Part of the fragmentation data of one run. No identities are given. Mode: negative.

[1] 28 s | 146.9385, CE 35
(61.9881,100.0)

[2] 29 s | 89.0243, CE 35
(56.8861,17.2); (64.2818,14.0); (66.2873,15.3); (67.3958,13.8); (72.1654,14.6); (73.4029,16.0); (80.8453,13.7); (81.9791,14.4); (89.0242,100.0)

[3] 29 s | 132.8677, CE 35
(52.6844,10.7); (62.3804,11.5); (63.3600,10.5); (66.0072,12.1); (104.9297,10.6); (114.8209,11.1); (132.8675,100.0)

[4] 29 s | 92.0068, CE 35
(58.9936,98.1); (85.7647,100.0)

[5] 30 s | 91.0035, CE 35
(52.0674,100.0); (53.5633,88.2); (60.3945,73.0); (61.3046,79.2); (69.6077,90.6); (71.0331,93.6); (83.5772,76.1)

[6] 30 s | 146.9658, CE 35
(61.9881,100.0)

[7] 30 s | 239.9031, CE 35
(51.9466,99.8); (54.0738,85.4); (100.0629,94.9); (132.0344,94.5); (192.1922,100.0)

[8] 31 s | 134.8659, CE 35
(54.9383,12.3); (86.8964,13.4); (89.0240,47.0); (134.8649,100.0)

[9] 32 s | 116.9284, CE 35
(73.0289,4.4); (99.9255,100.0); (116.9282,72.6)

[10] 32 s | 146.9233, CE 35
(61.9881,100.0)

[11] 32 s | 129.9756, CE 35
(61.9881,100.0)

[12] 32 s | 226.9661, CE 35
(70.9984,6.7); (86.9934,10.6); (102.9884,37.7); (114.9882,5.9); (130.9833,100.0); (158.9781,38.3)

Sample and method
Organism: Vibrio cholerae
Acquired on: Thermo Fusion Orbitrap
Study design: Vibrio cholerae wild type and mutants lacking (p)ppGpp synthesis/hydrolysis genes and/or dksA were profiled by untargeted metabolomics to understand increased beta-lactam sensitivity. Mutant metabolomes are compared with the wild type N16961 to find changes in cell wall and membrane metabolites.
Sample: method: rp neg; material: bacterial cells; strain: N16961 background; factor: mutanat; sample source: Bacterial origin
Data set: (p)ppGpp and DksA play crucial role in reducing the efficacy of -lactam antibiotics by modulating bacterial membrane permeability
